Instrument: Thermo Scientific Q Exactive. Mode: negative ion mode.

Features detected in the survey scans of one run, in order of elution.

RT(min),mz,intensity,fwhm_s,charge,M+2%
1.06,161.936,1.6e5,6,-,-
1.06,115.921,3.6e4,4,-,-
1.06,194.906,3.3e4,4,-,-
1.07,99.926,3.5e5,6,-,-
1.07,204.942,4.1e4,5,-,-
1.07,134.895,3.2e4,4,-,-
1.08,142.925,1.2e5,6,-,-
1.08,158.941,6.5e4,5,-,-
1.08,314.946,3.1e4,5,-,-
1.09,143.916,2.0e5,5,-,-
1.09,141.928,3.9e4,2,-,-
1.10,156.945,4.1e4,4,-,-
1.12,598.131,2.1e5,3,1,-
1.12,672.150,2.1e5,3,1,27
1.12,117.929,2.0e5,11,-,-
1.12,746.168,1.1e5,4,-,-
1.12,865.501,6.6e4,2,-,-
1.13,393.278,2.7e5,5,-,-
1.13,671.108,2.2e5,4,-,-
1.13,524.111,1.5e5,4,1,-
1.13,420.297,1.5e5,5,-,-
1.13,735.119,1.1e5,5,-,-
1.13,395.275,9.0e4,3,-,-
1.14,607.095,3.6e5,5,-,-
1.14,436.273,2.1e5,6,-,-
1.14,433.140,1.6e5,4,-,-
1.14,484.306,9.7e4,3,-,-
1.14,602.089,7.2e4,5,-,-
1.14,269.140,5.8e4,4,-,-
1.14,120.035,5.4e4,8,-,-
1.15,415.306,3.5e5,6,1,-
1.15,150.009,3.0e5,6,-,-
1.15,543.082,1.9e5,5,-,-
1.15,455.192,1.8e5,11,-,-
1.15,507.085,1.8e5,5,-,-
1.15,581.050,1.5e5,5,-,-
1.15,694.568,1.3e5,3,-,-
1.15,421.227,1.3e5,5,-,-
1.15,445.085,1.2e5,4,-,-
1.15,685.543,1.1e5,4,-,-
1.15,437.291,1.1e5,5,-,-
1.15,227.005,8.4e4,3,-,-
1.15,120.987,6.6e4,6,-,-
1.15,417.050,6.1e4,2,-,-
1.15,118.927,4.9e4,7,-,-
1.16,507.031,2.5e5,6,1,-
1.16,389.077,1.9e5,6,-,-
1.16,293.179,1.8e5,3,-,-
1.16,279.162,1.4e5,8,-,-
1.16,653.301,1.3e5,2,-,-
1.16,669.163,1.0e5,3,-,-
1.16,114.934,1.0e5,8,-,-
1.17,387.097,3.2e5,7,1,27
1.17,419.329,3.2e5,6,-,-
1.17,250.145,3.1e5,7,-,-
1.17,427.287,2.8e5,6,1,-
1.17,403.307,2.6e5,7,-,-
1.17,167.020,2.6e5,6,-,-
1.17,672.137,2.4e5,4,-,-
1.17,74.991,2.1e5,6,-,-
1.17,413.291,2.0e5,7,-,-
1.17,479.070,1.9e5,4,-,-
1.17,639.501,1.8e5,5,-,-
1.17,395.244,1.8e5,6,-,-
1.17,413.272,1.8e5,5,-,-
1.17,431.032,1.6e5,6,-,-
1.17,523.079,1.3e5,3,-,-
1.17,528.070,1.2e5,4,-,-
1.17,426.291,1.0e5,3,-,-
1.17,434.275,9.8e4,4,-,-
1.17,91.957,8.9e4,3,-,-
1.17,372.275,8.6e4,3,-,-
1.17,321.156,7.0e4,5,-,-
1.18,433.012,3.3e5,5,-,-
1.18,466.302,2.8e5,5,-,-
1.18,357.014,2.2e5,6,-,-
1.18,655.422,1.8e5,7,-,-
1.18,449.043,1.6e5,5,-,-
1.18,451.307,1.6e5,6,-,-
1.18,205.160,1.6e5,7,-,-
1.18,436.291,1.4e5,3,-,-
1.18,319.231,1.2e5,2,-,-
1.18,493.085,1.2e5,3,-,-
1.18,317.072,7.0e4,5,-,-
1.19,405.286,2.3e5,5,-,-
1.19,864.576,1.9e5,3,-,-
1.20,445.200,3.4e5,5,-,-
1.20,321.174,3.4e5,4,-,-
1.20,315.058,2.8e5,6,-,-
1.20,375.025,2.7e5,4,-,-
1.20,415.288,1.9e5,6,-,-
1.20,249.150,1.5e5,7,-,-
1.20,461.312,1.4e5,5,-,-
1.20,816.576,1.4e5,3,1,-
1.20,467.244,1.0e5,4,-,-
1.20,339.327,9.2e4,3,-,-
1.20,302.169,8.0e4,5,-,-
1.20,252.073,7.1e4,5,-,-
1.20,150.989,6.8e4,5,-,-
1.21,343.171,3.4e5,8,-,-
1.21,309.280,3.2e5,3,-,-
1.21,221.155,2.6e5,10,-,-
1.21,657.510,2.4e5,2,-,-
1.21,273.127,2.1e5,3,-,-
1.21,121.031,2.0e5,7,-,-
1.21,305.049,1.9e5,7,-,-
1.21,297.280,1.8e5,3,-,-
1.21,215.967,1.6e5,4,-,-
1.21,432.222,1.5e5,2,-,-
1.21,443.247,1.5e5,6,-,-
1.21,363.203,1.3e5,11,-,-
1.21,295.264,1.0e5,2,-,-
1.21,196.011,8.8e4,9,-,-
1.22,300.026,3.7e5,7,-,-
1.22,301.006,3.2e5,3,-,-
1.22,339.290,2.9e5,3,-,-
1.22,385.236,2.8e5,2,-,-
1.22,358.994,2.2e5,3,-,-
1.22,496.045,2.1e5,6,-,-
1.22,377.004,2.1e5,3,-,-
1.22,343.286,1.9e5,2,-,-
1.22,433.050,1.5e5,3,-,-
1.22,641.573,1.4e5,2,-,-
1.22,410.801,1.3e5,3,-,-
1.22,411.335,1.2e5,2,-,-
1.22,226.007,1.2e5,9,-,-
1.22,435.046,1.1e5,4,-,-
1.22,341.306,1.1e5,2,-,-
1.22,394.260,9.8e4,2,-,-
1.23,301.016,3.6e5,2,-,-
1.23,315.254,3.1e5,2,-,-
1.23,241.217,2.6e5,3,-,-
1.23,356.190,2.1e5,2,-,-
1.23,265.075,2.0e5,9,-,-
1.23,313.275,1.6e5,3,-,-
1.23,206.057,1.3e5,4,-,-
1.23,236.096,1.3e5,7,-,-
1.24,578.346,3.7e5,3,-,-
1.24,241.039,3.3e5,13,-,-
1.24,313.239,3.1e5,5,-,-
1.24,330.174,3.0e5,3,-,-
1.24,299.202,2.9e5,5,-,-
1.24,300.200,2.7e5,2,-,-
1.24,361.182,2.3e5,4,-,-
1.24,239.129,2.1e5,7,-,-
1.24,285.207,2.1e5,6,-,-
1.24,295.228,2.1e5,3,-,-
1.24,311.223,1.9e5,3,-,-
1.24,327.254,1.9e5,4,-,-
1.24,355.285,1.9e5,3,-,-
1.24,191.181,1.8e5,3,-,-
1.24,304.159,1.7e5,2,-,-
1.24,287.150,1.5e5,8,-,-
1.24,514.284,1.5e5,18,-,-
1.24,236.106,1.4e5,8,-,-
1.24,155.108,1.3e5,9,-,-
1.24,357.192,1.2e5,5,-,-
1.24,369.301,1.1e5,5,-,-
1.24,341.270,1.0e5,3,-,-
1.24,379.197,8.7e4,9,-,-
1.24,225.113,8.2e4,10,-,-
1.25,258.153,3.6e5,3,-,-
1.25,317.161,3.5e5,8,-,-
1.25,280.138,3.5e5,3,-,-
1.25,333.156,3.2e5,6,-,-
1.25,335.171,2.6e5,9,-,-
1.25,315.145,2.4e5,7,-,-
1.25,309.171,2.3e5,9,-,-
1.25,331.176,2.3e5,6,-,-
1.25,276.127,2.2e5,5,-,-
1.25,347.171,2.2e5,7,-,-
1.25,406.167,2.1e5,7,-,-
1.25,315.181,2.1e5,8,-,-
1.25,272.169,1.7e5,3,-,-
1.25,229.144,1.6e5,9,-,-
1.25,180.034,1.5e5,10,-,-
1.25,391.198,1.4e5,10,-,-
1.25,241.145,1.3e5,8,-,-
1.25,351.166,1.3e5,7,-,-
1.25,373.187,1.3e5,5,-,-
1.25,285.134,1.2e5,7,-,-
1.25,329.161,1.2e5,6,-,-
1.25,407.229,1.2e5,6,-,-
1.25,345.155,1.1e5,4,-,-
1.25,405.213,1.1e5,6,-,-
1.25,287.114,1.1e5,7,-,-
1.25,283.192,1.1e5,7,-,-
1.25,216.106,1.1e5,7,-,-
1.25,345.192,9.3e4,4,-,-
1.25,241.181,9.2e4,3,-,-
1.25,365.118,8.0e4,13,-,-
1.26,195.139,3.5e5,7,-,-
1.26,289.129,3.4e5,8,-,-
1.26,275.114,3.2e5,7,-,-
1.26,257.140,2.4e5,7,-,-
1.26,303.145,2.4e5,8,-,-
1.26,269.139,2.3e5,9,-,-
1.26,247.119,1.6e5,10,-,-
1.26,241.108,1.6e5,13,-,-
1.26,261.134,1.3e5,13,-,-
1.26,240.106,1.3e5,6,-,-
1.26,137.991,1.2e5,6,-,-
1.26,182.922,1.1e5,5,-,-
1.26,393.213,1.0e5,10,-,-
1.26,219.124,1.0e5,7,-,-
1.26,187.134,9.8e4,9,-,-
1.26,153.092,9.7e4,9,-,-
1.26,139.077,9.2e4,6,-,-
1.26,285.171,8.4e4,5,-,-
1.26,255.124,8.4e4,10,-,-
1.26,161.936,8.2e4,3,-,-
1.27,157.051,3.5e5,9,-,-
1.27,201.113,3.4e5,9,-,-
1.27,191.093,2.8e5,8,-,-
1.27,147.066,2.6e5,8,-,-
1.27,349.187,2.2e5,8,-,-
1.27,253.145,1.9e5,10,-,-
1.27,271.119,1.8e5,8,-,-
1.27,159.869,1.6e5,7,-,-
1.27,375.202,1.4e5,11,-,-
1.27,207.139,1.3e5,9,-,-
1.27,169.051,1.3e5,9,-,-
1.27,257.176,1.1e5,4,-,-
1.27,197.082,1.0e5,10,-,-
1.27,127.015,9.8e4,14,-,-
1.27,289.166,8.6e4,3,-,-
1.27,161.082,3.5e5,8,-,-
1.27,456.182,3.4e5,6,-,-
1.27,180.924,3.2e5,6,-,-
1.27,219.087,2.9e5,9,-,-
1.27,236.971,2.8e5,11,-,-
1.27,275.150,2.7e5,9,-,-
1.27,381.009,2.1e5,8,-,-
1.27,189.077,2.1e5,9,-,-
1.27,157.871,1.8e5,7,-,-
1.27,235.974,1.6e5,12,-,-
1.27,231.124,1.6e5,9,-,-
1.27,257.103,1.5e5,9,-,-
1.27,224.024,1.4e5,9,-,-
1.27,243.160,1.3e5,6,-,-
1.27,83.049,1.1e5,15,-,-
1.27,365.182,1.1e5,6,-,-
1.27,133.992,9.9e4,6,-,-
1.27,139.020,9.6e4,11,-,-
1.27,219.007,9.5e4,11,-,-
1.27,186.077,9.4e4,7,-,-
1.27,273.098,9.1e4,7,-,-
1.27,154.947,7.0e4,5,-,-
1.28,314.946,2.9e5,10,-,-
1.28,229.108,2.0e5,11,-,-
1.28,235.119,1.6e5,7,-,-
1.28,150.056,1.3e5,28,-,-
1.28,213.113,1.3e5,14,-,-
1.28,227.093,1.2e5,7,-,-
1.28,142.051,1.1e5,14,-,-
1.28,239.033,1.0e5,7,-,-
1.28,153.031,8.2e4,11,-,-
1.28,199.061,8.1e4,11,-,-
1.28,163.061,7.2e4,6,-,-
1.28,338.999,6.6e4,6,-,-
1.29,133.051,2.4e5,8,-,-
1.29,127.997,2.4e5,12,-,-
1.29,115.004,1.7e5,10,-,-
1.29,220.996,1.6e5,13,-,-
1.29,144.067,1.5e5,14,-,-
1.29,158.989,1.5e5,14,-,-
1.29,146.046,1.3e5,7,-,-
1.29,115.921,1.1e5,7,-,-
1.29,126.936,1.1e5,6,-,-
1.29,256.996,1.1e5,8,-,-
1.29,127.051,8.3e4,16,-,-
1.29,140.072,8.2e4,10,-,-
1.29,154.087,7.5e4,6,-,-
1.29,175.097,7.3e4,7,-,-
1.30,173.082,3.2e5,11,-,-
1.30,171.958,2.7e5,5,-,-
1.30,117.019,2.4e5,25,-,-
1.30,84.028,2.4e5,15,-,-
1.30,153.982,2.4e5,7,-,-
1.30,169.850,1.8e5,3,-,-
1.30,149.945,1.8e5,7,-,-
1.30,158.082,1.7e5,13,-,-
1.30,94.972,1.6e5,14,-,-
1.30,162.020,1.6e5,11,-,-
1.30,143.035,1.5e5,13,-,-
1.30,167.852,1.5e5,3,-,-
1.30,215.129,1.4e5,9,-,-
1.30,125.061,1.3e5,9,-,-
1.30,173.956,1.3e5,3,-,-
1.30,328.984,1.3e5,7,-,-
1.30,92.034,1.1e5,14,-,-
1.30,130.059,9.9e4,21,-,-
1.30,83.050,9.9e4,6,-,-
1.30,275.046,8.8e4,26,-,-
1.30,389.159,8.5e4,4,-,-
1.30,457.185,8.4e4,3,-,-
1.30,140.036,8.0e4,7,-,-
1.30,286.974,7.6e4,5,-,-
1.31,178.815,3.3e5,5,-,-
1.31,187.061,2.7e5,10,-,-
1.31,157.872,2.7e5,7,-,-
1.31,148.907,2.7e5,6,-,-
1.31,202.026,2.6e5,15,-,-
1.31,412.192,2.5e5,6,-,-
1.31,176.817,2.3e5,5,-,-
1.31,246.008,1.9e5,8,-,-
1.31,72.993,1.3e5,14,-,-
1.31,116.935,1.2e5,11,-,-
1.31,103.957,1.1e5,5,-,-
1.31,172.040,1.0e5,7,-,-
1.31,321.044,1.0e5,5,-,-
1.31,215.010,9.4e4,11,-,-
1.31,163.077,7.8e4,23,-,-
1.31,368.977,7.5e4,4,-,-
1.31,156.999,6.7e4,5,-,-
1.32,114.936,2.4e5,5,-,-
1.32,116.035,2.3e5,16,-,-
1.32,283.029,2.0e5,11,-,-
1.32,128.045,1.4e5,12,-,-
1.32,159.030,1.3e5,7,-,-
1.32,135.051,1.1e5,18,-,-
1.32,217.072,9.3e4,11,-,-
1.32,410.987,9.0e4,4,-,-
1.32,118.030,8.8e4,14,-,-
1.32,144.992,7.6e4,9,-,-
1.32,182.046,6.6e4,4,-,-
1.32,259.155,6.5e4,3,-,-
1.32,196.073,6.3e4,11,-,-
1.33,144.045,2.9e5,11,-,-
1.33,100.946,2.4e5,9,-,-
1.33,130.051,1.7e5,13,-,-
1.33,387.026,1.7e5,7,-,-
1.33,345.016,1.4e5,10,-,-
1.33,82.954,1.3e5,7,-,-
1.33,90.028,1.2e5,13,-,-
1.33,161.046,1.1e5,19,-,-
1.33,166.015,1.0e5,9,-,-
1.33,112.015,9.9e4,15,-,-
1.33,205.072,8.9e4,10,-,-
1.33,130.061,8.0e4,16,-,-
1.33,124.040,7.3e4,13,-,-
1.33,216.088,6.8e4,9,-,-
1.33,152.047,6.7e4,13,-,-
1.33,142.917,6.5e4,4,-,-
1.33,180.030,6.0e4,5,-,-
1.34,131.035,1.3e5,20,-,-
1.34,172.098,1.2e5,11,-,-
1.34,163.040,1.1e5,17,-,-
1.34,100.926,8.2e4,5,-,-
1.34,128.933,6.4e4,5,-,-
1.35,77.015,8.9e4,11,-,-
1.36,167.835,2.8e5,3,-,-
1.36,83.001,1.1e5,14,-,-
1.36,167.038,7.8e4,2,-,-
1.36,108.022,7.6e4,11,-,-
1.36,168.030,6.0e4,7,-,-
1.36,154.051,5.9e4,2,-,-
1.36,155.083,5.8e4,17,-,-
1.36,243.992,5.7e4,3,-,-
1.36,86.025,5.0e4,5,-,-
1.37,119.947,3.3e5,10,-,-
1.37,427.169,2.1e5,10,1,36
1.37,393.278,1.5e5,7,-,-
1.37,144.075,6.0e4,13,-,-
1.37,134.036,5.8e4,7,-,-
1.38,138.860,1.6e5,10,-,-
1.38,183.005,1.5e5,16,-,-
1.38,121.944,1.1e5,9,-,-
1.38,125.055,5.8e4,3,-,-
1.38,181.014,5.1e4,3,-,-
1.39,191.859,2.9e5,4,-,-
1.39,143.868,1.6e5,5,-,-
1.39,219.855,1.3e5,17,-,-
1.39,268.801,1.2e5,12,-,-
1.39,145.865,1.0e5,4,-,-
1.39,191.857,9.4e4,5,-,-
1.39,182.010,8.2e4,14,-,-
1.39,157.864,7.3e4,6,-,-
1.39,88.040,5.4e4,4,-,-
1.40,151.874,2.9e5,6,-,-
1.40,221.852,1.7e5,8,-,-
1.40,266.804,6.6e4,8,-,-
1.41,171.832,3.4e5,18,-,-
1.41,203.799,3.0e5,6,-,-
1.41,175.840,2.0e5,5,-,-
1.41,171.831,1.7e5,15,-,-
1.41,121.031,1.7e5,16,-,-
1.41,173.829,1.3e5,15,-,-
1.41,176.981,1.1e5,21,-,-
1.41,177.837,9.4e4,4,-,-
1.41,158.863,7.9e4,3,-,-
1.41,187.861,7.2e4,9,-,-
1.41,179.842,6.1e4,3,-,-
1.41,127.874,5.4e4,25,-,-
1.41,515.287,4.8e4,7,-,-
1.42,173.843,2.4e5,5,-,-
1.42,166.833,2.3e5,9,-,-
1.42,180.860,1.0e5,6,-,-
1.42,232.975,9.8e4,14,-,-
1.42,178.834,8.6e4,3,-,-
